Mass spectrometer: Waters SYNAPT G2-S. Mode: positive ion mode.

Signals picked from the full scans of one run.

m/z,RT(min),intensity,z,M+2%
746.0784,10.80,2.6e3,-,-
681.4383,10.80,2.3e3,-,-
789.4984,10.80,2.2e3,-,-
800.5320,10.88,2.6e3,-,-
719.6604,10.88,2.4e3,-,-
799.9018,10.88,2.4e3,-,-
778.6919,10.88,2.4e3,-,-
733.2844,10.88,2.4e3,-,-
695.4514,10.88,2.2e3,-,-
750.4662,10.88,1.9e3,-,-
800.9226,10.94,2.4e3,-,-
768.5886,10.94,2.0e3,-,-
711.0546,10.94,2.0e3,-,-
829.5455,11.02,2.6e3,-,-
762.3048,11.02,2.6e3,-,-
840.7737,11.02,2.5e3,-,-
735.4952,11.02,2.5e3,-,-
718.4478,11.02,2.5e3,-,-
773.9994,11.02,2.4e3,-,-
718.2764,11.02,2.3e3,-,-
846.0538,11.02,2.2e3,-,-
749.5050,11.02,2.1e3,-,-
760.5074,11.02,2.0e3,-,-
778.5002,11.08,2.5e3,-,-
807.3207,11.08,2.3e3,-,-
773.2844,11.08,2.3e3,-,-
799.1062,11.08,2.1e3,-,-
752.5007,11.08,2.1e3,-,-
773.4801,11.08,1.7e3,-,-
715.4654,11.14,2.6e3,-,-
735.2966,11.14,2.6e3,-,-
748.8822,11.14,2.5e3,-,-
802.5012,11.14,2.2e3,-,-
777.9034,11.14,2.2e3,-,-
789.5124,11.22,2.4e3,-,-
828.5443,11.22,2.2e3,-,-
698.4465,11.28,2.6e3,-,-
778.0038,11.28,2.2e3,-,-
741.8897,11.28,1.9e3,-,-
721.4459,11.28,1.8e3,-,-
818.9255,11.28,1.8e3,-,-
819.3149,11.28,1.8e3,-,-
782.6715,11.28,1.4e3,-,-
820.5298,11.36,2.6e3,-,-
839.5272,11.36,2.3e3,2,-
684.4366,11.36,2.3e3,-,-
782.5066,11.36,2.2e3,-,-
741.4892,11.36,2.1e3,1,-
810.9144,11.36,1.7e3,-,-
704.2706,11.36,1.7e3,-,-
697.4342,11.42,2.3e3,-,-
770.0879,11.42,1.5e3,-,-
808.3098,11.42,1.5e3,-,-
742.8814,11.50,2.6e3,-,-
704.4533,11.50,2.6e3,-,-
758.6694,11.50,2.5e3,-,-
787.5111,11.50,2.4e3,-,-
703.4635,11.50,2.3e3,-,-
821.5303,11.50,2.3e3,-,-
745.8789,11.50,2.1e3,-,-
840.7247,11.50,1.5e3,-,-
767.2812,11.50,1.5e3,-,-
717.4596,11.56,2.5e3,-,-
734.4836,11.56,2.5e3,-,-
770.9035,11.56,2.2e3,-,-
772.5111,11.56,2.2e3,-,-
717.2921,11.56,2.2e3,-,-
830.5319,11.56,2.0e3,-,-
763.2978,11.56,1.9e3,-,-
707.4664,11.56,1.7e3,-,-
780.5177,11.62,1.6e3,-,-
839.3401,11.62,1.5e3,-,-
747.4883,11.70,2.2e3,-,-
812.5322,11.70,1.6e3,-,-
763.5067,11.76,2.3e3,-,-
772.5839,11.90,2.3e3,-,-
837.5258,11.90,2.0e3,-,-
795.5191,11.90,1.5e3,-,-
709.4691,11.90,1.5e3,-,-
758.0004,11.90,1.1e3,-,-
749.3106,11.90,1.0e3,-,-
725.4608,11.98,2.1e3,-,-
720.4508,11.98,2.0e3,-,-
794.5637,11.98,1.9e3,-,-
715.4538,11.98,1.9e3,-,-
694.4329,11.98,1.9e3,-,-
773.5869,11.98,1.8e3,-,-
788.5092,11.98,1.8e3,-,-
793.5286,11.98,1.7e3,-,-
810.5144,11.98,1.7e3,-,-
819.5243,11.98,1.5e3,-,-
794.5285,11.98,1.5e3,-,-
766.0969,11.98,1.3e3,-,-
722.9672,11.98,1.2e3,-,-
777.9030,11.98,1.2e3,-,-
785.5275,11.98,1.2e3,-,-
317.1208,11.98,8.8e2,-,-
778.5352,11.98,8.8e2,-,-
744.4819,12.04,2.3e3,-,-
754.4936,12.04,2.0e3,-,-
792.5151,12.04,1.8e3,-,-
762.4889,12.04,1.7e3,-,-
753.4900,12.04,1.7e3,-,-
756.4875,12.04,1.6e3,-,-
741.4670,12.04,1.4e3,-,-
806.5296,12.04,1.3e3,-,-
735.4862,12.04,1.3e3,-,-
831.5394,12.04,1.3e3,-,-
768.5084,12.04,1.2e3,-,-
758.3081,12.04,1.2e3,-,-
761.9082,12.04,1.1e3,-,-
809.5194,12.04,1.1e3,-,-
719.4716,12.10,2.6e3,-,-
790.4944,12.10,1.9e3,-,-
707.4511,12.10,1.9e3,-,-
824.5432,12.10,1.7e3,-,-
724.4586,12.10,1.3e3,-,-
171.1494,12.10,1.2e3,-,-
681.4370,12.10,1.1e3,-,-
382.3162,12.10,1.1e3,-,-
718.4636,12.18,2.4e3,-,-
749.4857,12.18,1.8e3,-,-
769.0978,12.18,1.3e3,-,-
787.4993,12.18,1.2e3,-,-
815.5257,12.18,1.2e3,-,-
757.0907,12.18,1.2e3,-,-
702.4471,12.18,1.1e3,-,-
756.2990,12.18,1.1e3,-,-
780.5082,12.24,1.5e3,-,-
748.4848,12.24,1.4e3,-,-
810.5285,12.24,1.2e3,-,-
728.4705,12.24,1.1e3,-,-
729.4808,12.32,1.1e3,-,-
687.5092,12.32,1.1e3,-,-
712.4653,12.32,1.0e3,-,-
834.5444,12.32,9.5e2,-,-
815.5380,12.38,2.4e3,-,-
849.5318,12.38,1.1e3,-,-
716.4620,12.38,1.0e3,-,-
683.4435,12.38,9.0e2,-,-
273.1672,12.38,8.2e2,-,-
217.1054,12.46,2.0e3,-,-
173.0788,12.52,1.1e3,-,-
792.5486,12.57,1.4e3,-,-
179.0641,12.57,9.6e2,-,-
795.5614,12.57,9.3e2,-,-
839.5341,12.57,9.2e2,-,-
802.0346,12.57,6.5e2,-,-
783.0662,12.65,2.3e3,-,-
694.6142,12.65,2.2e3,-,-
723.6492,12.65,2.0e3,-,-
812.5419,12.65,1.1e3,-,-
749.5059,12.65,9.5e2,-,-
840.5548,12.65,7.7e2,-,-
174.1282,12.65,7.5e2,-,-
839.6331,12.65,7.1e2,-,-
122.0970,12.65,6.0e2,-,-
827.5551,12.71,1.3e3,-,-
739.4602,12.71,1.1e3,-,-
816.5405,12.71,9.6e2,-,-
837.5432,12.71,9.6e2,-,-
759.5002,12.71,9.4e2,-,-
738.4645,12.71,7.1e2,-,-
730.5367,12.79,9.0e2,-,-
842.5543,12.79,8.9e2,-,-
771.5047,12.79,7.1e2,-,-
793.0537,12.79,6.2e2,-,-
808.5148,12.85,1.2e3,-,-
819.0585,12.93,1.7e3,-,-
818.5753,12.93,1.1e3,-,-
782.5081,12.93,8.2e2,-,-
816.0351,12.93,7.1e2,-,-
794.5735,12.99,1.1e3,-,-
806.0365,12.99,9.2e2,-,-
839.5526,12.99,8.6e2,-,-
801.5294,12.99,8.4e2,-,-
762.4993,12.99,7.1e2,-,-
746.4894,13.05,7.3e2,-,-
838.5406,13.13,9.6e2,-,-
809.5239,13.13,9.1e2,-,-
826.5492,13.33,2.6e3,-,-
229.1414,13.33,2.5e3,-,-
173.0787,13.33,1.3e3,-,-
802.0113,13.33,1.2e3,-,-
138.9724,13.54,1.7e3,-,-
133.0636,13.54,1.4e3,-,-
259.8695,13.62,7.0e2,-,-
201.8672,13.68,4.9e2,-,-
158.0037,13.68,3.0e2,-,-
184.8851,13.76,1.1e3,-,-
102.0131,13.76,9.0e2,-,-
270.8827,13.76,4.4e2,-,-
225.9109,13.76,4.0e2,-,-
127.4570,13.76,3.6e2,-,-
260.8875,13.76,3.6e2,-,-
212.8810,13.76,3.5e2,-,-
112.9764,13.76,3.4e2,-,-
196.8873,13.82,5.8e2,-,-
229.8608,13.82,5.0e2,-,-
128.9513,13.82,4.0e2,-,-
258.8865,13.90,2.1e3,-,-
217.8600,13.90,1.9e3,-,-
135.9926,13.90,1.7e3,-,-
408.7865,13.90,7.6e2,-,-
363.7877,13.90,6.6e2,-,-
104.9585,13.90,4.9e2,-,-
235.8696,13.90,4.5e2,-,-
263.8677,13.90,4.5e2,-,-
309.8537,13.90,4.4e2,-,-
186.9565,13.90,3.9e2,-,-
249.3959,13.90,3.4e2,-,-
127.9726,13.90,2.6e2,-,-
155.9579,13.90,2.2e2,-,-
339.8305,13.90,1.8e2,-,-
218.8674,13.95,1.2e3,-,-
149.9570,13.95,8.0e2,-,-
210.4081,13.95,7.5e2,-,-
145.9298,13.95,6.8e2,-,-
280.8659,13.95,6.2e2,-,-
187.4067,13.95,5.0e2,-,-
220.9260,13.95,4.5e2,-,-
261.8772,13.95,3.2e2,-,-
313.8478,13.95,2.2e2,-,-
275.8890,14.01,2.4e3,-,-
234.8630,14.01,1.9e3,-,-
172.8623,14.01,1.2e3,-,-
453.7841,14.01,1.2e3,-,-
136.4630,14.01,9.0e2,-,-
173.8699,14.01,8.0e2,-,-
185.9287,14.01,6.6e2,-,-
168.9174,14.01,6.5e2,-,-
171.4202,14.01,5.6e2,-,-
201.4031,14.01,5.6e2,-,-
128.9713,14.01,5.4e2,-,-
262.3567,14.01,4.5e2,-,-
339.8339,14.01,4.4e2,-,-
180.4253,14.01,4.3e2,-,-
160.9499,14.01,4.1e2,-,-
232.8663,14.01,3.6e2,-,-
104.0094,14.01,3.5e2,-,-
215.9047,14.01,2.9e2,-,-
170.8662,14.01,2.7e2,-,-
165.4090,14.01,2.4e2,-,-
285.8833,14.01,2.1e2,-,-
327.8059,14.01,1.8e2,-,-
191.9323,14.09,1.5e3,-,-
303.8851,14.09,1.4e3,-,-
278.3414,14.09,5.2e2,-,-
156.9661,14.09,3.9e2,-,-
355.7987,14.09,3.8e2,-,-
124.9763,14.09,3.3e2,-,-
336.8626,14.09,3.1e2,-,-
215.8661,14.09,2.5e2,-,-
219.9298,14.15,1.1e3,-,-
348.8880,14.15,1.0e3,-,-
240.3914,14.15,9.0e2,-,-
258.8654,14.15,7.8e2,-,-
310.9388,14.15,5.7e2,-,-
210.9410,14.15,5.2e2,-,-
248.3586,14.15,4.9e2,-,-
192.9197,14.15,3.3e2,-,-
305.8610,14.15,2.9e2,-,-
267.8732,14.15,2.2e2,-,-
311.9322,14.23,3.9e2,-,-
336.8047,14.23,3.6e2,-,-
392.8072,14.23,3.1e2,-,-
231.8897,14.23,2.9e2,-,-
261.8546,14.23,2.8e2,-,-
314.8419,14.23,1.8e2,-,-
189.4295,14.23,1.5e2,-,-
101.9402,14.28,1.2e3,-,-
193.9486,14.28,4.8e2,-,-
197.9175,14.28,4.3e2,-,-
189.9375,14.28,2.8e2,-,-
276.8792,14.28,2.3e2,-,-
352.7928,14.28,1.8e2,-,-
237.9386,14.36,1.0e3,-,-
296.9032,14.36,6.1e2,-,-
412.7541,14.36,4.0e2,-,-
193.9317,14.36,3.7e2,-,-
489.7340,14.36,3.4e2,-,-
266.9139,14.42,8.7e2,-,-
367.8227,14.48,7.5e2,-,-
259.8612,14.48,2.1e2,-,-
